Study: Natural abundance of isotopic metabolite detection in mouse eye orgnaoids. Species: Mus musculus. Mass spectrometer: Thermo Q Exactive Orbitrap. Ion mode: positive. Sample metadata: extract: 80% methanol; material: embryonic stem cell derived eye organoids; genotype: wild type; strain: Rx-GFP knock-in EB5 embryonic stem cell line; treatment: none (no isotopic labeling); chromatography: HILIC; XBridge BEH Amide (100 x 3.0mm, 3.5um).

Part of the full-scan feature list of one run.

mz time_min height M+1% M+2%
146.1650 2.10 5.8e6 - -
83.0603 2.22 2.0e7 - -
123.0552 2.33 8.0e6 - -
174.1309 2.33 2.4e6 - -
84.0443 2.33 9.1e5 - -
165.0507 2.36 1.8e7 - -
83.0603 2.36 1.3e7 - -
114.0661 2.36 1.2e7 - -
203.2228 2.39 1.7e6 - -
118.0861 2.56 4.9e6 - -
90.0549 2.58 3.5e6 - -
77.0701 2.61 1.3e7 - -
492.3230 2.70 9.9e6 31 5
475.2963 2.70 1.6e6 26 -
90.0913 2.86 2.6e6 - -
72.7023 2.89 2.4e6 - -
72.7012 2.89 1.2e6 - -
236.1689 2.89 1.2e6 - -
675.2584 2.89 9.5e5 35 12
654.3300 2.92 5.8e7 37 8
637.3016 2.92 4.2e6 34 8
628.1929 2.92 3.6e6 54 37
578.4074 2.92 1.2e6 33 -
72.8139 2.92 8.4e5 - -
554.1748 2.94 2.4e6 44 32
545.3868 3.00 5.5e6 27 -
547.4026 3.00 5.0e6 31 4
348.2529 3.00 1.6e6 20 -
580.4233 3.00 1.5e6 - -
583.3418 3.00 8.4e5 39 -
502.3160 3.03 7.6e6 33 6
702.2106 3.03 2.6e6 60 47
523.2453 3.03 1.5e6 31 -
485.2892 3.03 1.3e6 26 -
431.1782 3.03 1.1e6 27 -
503.3759 3.03 1.0e6 29 -
228.1957 3.06 7.5e6 11 -
226.1800 3.06 3.0e6 12 -
244.1906 3.06 2.1e6 13 -
209.1535 3.06 1.4e6 - -
